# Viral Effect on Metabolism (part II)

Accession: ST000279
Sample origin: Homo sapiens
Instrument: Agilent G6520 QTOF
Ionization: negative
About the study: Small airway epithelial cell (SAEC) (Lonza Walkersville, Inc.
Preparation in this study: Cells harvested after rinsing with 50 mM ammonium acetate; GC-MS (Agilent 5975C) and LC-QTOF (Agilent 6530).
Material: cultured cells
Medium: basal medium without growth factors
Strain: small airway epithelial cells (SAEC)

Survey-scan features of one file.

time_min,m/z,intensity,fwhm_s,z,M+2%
0.16,263.069,5.8e3,8,-,-
0.17,265.148,2.7e6,6,1,6
0.17,293.180,9.4e5,6,1,6
0.17,221.028,2.7e5,5,1,6
0.17,235.044,1.9e5,6,1,6
0.17,283.264,1.2e5,8,1,4
0.17,311.169,1.2e5,6,1,7
0.17,321.210,1.1e5,6,1,8
0.17,325.184,9.5e4,6,1,8
0.17,249.058,6.5e4,6,1,6
0.17,297.154,5.7e4,6,1,-
0.17,207.012,4.3e4,5,1,7
0.17,227.202,2.8e4,6,1,-
0.17,281.249,2.7e4,6,1,-
0.17,261.060,2.4e4,6,-,-
0.17,339.199,2.2e4,6,1,-
0.17,253.218,2.1e4,6,1,-
0.17,241.217,2.0e4,6,1,-
0.17,269.241,1.9e4,6,-,-
0.17,347.168,1.7e4,6,1,-
0.17,271.227,1.3e4,7,1,-
0.17,553.284,1.1e4,5,1,-
0.17,253.080,1.1e4,4,-,-
0.17,239.076,1.1e4,6,1,-
0.17,297.243,1.1e4,6,1,-
0.17,227.075,9.2e3,6,-,-
0.17,279.232,9.0e3,6,1,-
0.17,305.141,9.0e3,6,-,-
0.17,237.115,8.9e3,6,-,-
0.17,361.186,8.9e3,6,-,-
0.17,285.205,8.0e3,5,-,-
0.17,531.301,7.9e3,5,-,-
0.17,183.012,7.3e3,7,-,-
0.17,309.174,7.0e3,7,-,-
0.17,241.089,6.4e3,6,-,-
0.64,325.185,2.8e4,10,1,10
0.64,225.072,1.0e4,6,-,-
0.66,265.149,8.4e5,9,1,5
0.66,293.180,2.8e5,10,1,6
0.66,221.028,7.4e4,8,1,6
0.66,235.044,5.6e4,8,1,5
0.66,311.169,3.5e4,10,1,8
0.66,321.211,3.4e4,10,-,-
0.66,249.057,2.0e4,5,1,-
0.66,297.154,1.6e4,8,1,-
0.66,207.013,1.3e4,8,1,-
0.66,339.199,8.0e3,10,-,-
0.99,247.057,1.8e4,94,-,-
0.99,249.040,8.2e3,8,-,-
1.11,249.043,9.4e3,21,-,-
1.47,253.075,1.1e4,97,-,-
1.64,225.078,8.5e3,61,1,21
1.71,817.568,5.8e3,9,-,-
1.74,607.385,2.6e4,8,1,-
1.74,755.458,1.2e4,6,1,27
1.74,448.267,1.1e4,8,-,-
1.74,414.255,9.7e3,8,-,-
1.74,609.372,6.8e3,4,-,-
1.74,781.475,6.2e3,6,-,-
1.74,773.469,6.0e3,7,1,-
1.76,432.266,1.3e4,9,-,-
1.76,475.304,1.1e4,10,-,-
1.76,418.255,7.8e3,6,-,-
1.76,463.290,6.6e3,5,-,-
1.76,474.274,6.1e3,12,-,-
1.76,446.275,5.9e3,6,-,-
1.76,625.395,5.9e3,10,-,-
1.77,489.303,7.6e3,7,-,-
1.77,249.042,6.4e3,6,-,-
1.79,608.388,1.0e4,10,-,-
1.79,202.057,8.3e3,10,-,-
1.79,599.379,7.2e3,18,1,-
1.79,275.106,6.6e3,70,-,-
1.79,391.248,5.9e3,14,-,-
1.81,581.370,2.3e4,18,1,-
1.81,253.023,1.3e4,11,1,-
1.81,447.278,1.1e4,16,-,-
1.81,461.294,1.1e4,13,-,-
1.81,174.062,6.5e3,12,-,-
1.81,220.068,6.2e3,11,-,-
1.81,591.341,5.9e3,15,-,-
1.82,416.271,3.6e4,10,1,-
1.82,487.287,9.2e3,12,1,-
1.82,473.283,9.2e3,18,-,-
1.82,304.173,7.0e3,11,-,-
1.82,287.226,7.0e3,15,-,-
1.82,635.364,6.9e3,12,-,-
1.82,318.263,6.3e3,14,-,-
1.82,297.205,5.9e3,9,-,-
1.82,513.295,5.8e3,6,-,-
1.82,176.985,5.8e3,12,-,-
1.84,275.222,3.7e4,13,1,-
1.84,459.312,1.9e4,12,-,-
1.84,470.259,8.3e3,7,-,-
1.84,122.970,8.3e3,10,-,-
1.84,188.942,7.9e3,8,-,-
1.84,460.308,7.4e3,6,-,-
1.84,515.296,7.2e3,11,1,81
1.84,359.205,5.8e3,9,-,-
1.87,572.480,8.7e3,7,1,-
1.89,698.553,6.6e3,11,-,-
1.89,574.489,6.1e3,7,1,32
1.91,407.281,1.6e4,18,1,-
1.91,390.255,1.0e4,19,-,-
1.92,433.297,4.2e4,19,1,-
1.92,763.565,9.2e3,20,-,-
1.94,536.504,2.7e4,15,1,-
1.94,538.519,1.6e4,13,1,-
1.94,764.541,8.8e3,16,1,54
1.94,804.600,7.5e3,13,1,-
1.94,435.287,7.3e3,15,-,-
1.94,762.549,7.2e3,19,-,-
1.96,818.578,2.6e4,15,1,54
1.96,790.554,2.1e4,15,1,80
1.96,816.573,1.8e4,16,1,-
1.96,844.603,1.3e4,15,1,81
1.96,761.576,8.9e3,15,-,-
1.96,776.575,8.6e3,15,1,93
1.96,646.612,7.3e3,16,1,-
1.96,788.542,7.3e3,15,1,-
1.96,806.585,5.8e3,17,1,-
1.97,165.041,1.0e4,13,-,-
1.97,389.325,9.2e3,15,-,-
1.97,534.488,6.0e3,15,-,-
1.99,313.079,1.0e4,11,1,-
2.01,341.110,7.0e5,16,1,3
2.01,401.129,4.1e4,20,1,5
2.01,336.327,2.8e4,14,1,5
2.01,315.290,1.7e4,11,1,-
2.01,239.065,1.2e4,9,-,-
2.01,596.525,6.0e3,18,-,-
2.01,343.321,5.8e3,13,-,-
2.02,683.224,9.5e4,11,1,8
2.02,363.091,6.8e4,17,1,4
2.02,705.206,3.5e4,11,1,10
2.02,367.107,9.0e3,11,-,-
2.04,385.073,1.1e4,17,1,-
2.04,727.188,8.2e3,13,1,-
2.04,423.111,7.6e3,23,1,-
2.04,239.238,6.7e3,10,1,-
2.06,379.078,2.1e4,24,1,-
2.06,123.012,6.0e3,18,-,-
2.06,721.180,5.8e3,12,1,-
2.07,179.057,2.2e4,19,-,-
2.09,113.025,8.7e3,19,-,-
2.11,219.176,4.1e4,15,1,-
2.11,205.160,9.6e3,16,1,-
2.11,399.071,6.4e3,20,-,-
2.12,445.188,1.3e4,20,1,-
2.12,89.025,1.2e4,20,-,-
2.14,170.028,1.0e4,13,-,-
2.21,253.217,3.3e4,17,1,-
2.21,199.170,1.5e4,18,1,-
2.21,171.137,1.4e4,24,1,-
2.21,285.212,1.2e4,11,1,-
2.21,213.181,6.6e3,5,-,-
2.22,281.248,3.7e4,17,1,-
2.22,227.201,3.3e4,17,1,-
2.22,241.216,2.5e4,17,1,-
2.22,157.123,1.8e4,24,1,-
2.22,279.231,1.4e4,16,1,-
2.22,239.203,6.3e3,12,1,-
2.22,254.220,6.2e3,19,-,-
2.22,287.219,6.0e3,17,-,-
2.24,255.233,1.6e5,19,1,-
2.24,271.226,1.7e4,18,1,-
2.24,291.159,9.7e3,16,1,-
2.24,313.233,8.5e3,5,1,-
2.24,143.107,7.5e3,25,-,-
2.26,283.264,1.4e5,17,1,-
2.26,299.256,9.1e3,17,1,-
2.27,531.301,9.1e3,9,1,19
2.27,61.989,8.5e3,11,-,-
2.27,351.137,8.2e3,6,-,-
2.27,211.049,7.2e3,4,-,-
2.29,249.059,2.4e5,10,1,6
2.29,297.153,2.4e5,9,1,7
2.29,225.059,1.2e5,10,1,-
2.29,237.115,3.6e4,10,1,-
2.29,553.283,3.2e4,8,1,17
2.29,279.148,2.9e4,8,-,-
2.29,350.126,2.7e4,8,-,-
2.29,404.103,2.3e4,18,1,-
2.29,241.088,2.3e4,11,-,-
2.29,253.090,2.2e4,10,1,-
2.29,581.314,1.9e4,8,1,-
2.29,213.059,1.7e4,10,1,-
2.29,509.165,1.4e4,8,1,-
2.29,349.144,1.2e4,5,-,-
2.29,323.107,1.1e4,7,-,-
2.29,139.007,1.1e4,9,-,-
2.29,275.168,1.0e4,9,1,-
2.29,233.029,1.0e4,7,-,-
2.29,353.204,1.0e4,10,-,-
2.29,523.181,1.0e4,8,1,-
2.29,378.156,1.0e4,8,-,-
2.29,569.252,7.9e3,9,1,29
2.29,303.202,6.6e3,8,1,-
2.29,351.206,6.6e3,11,-,-
2.29,375.195,6.2e3,9,1,-
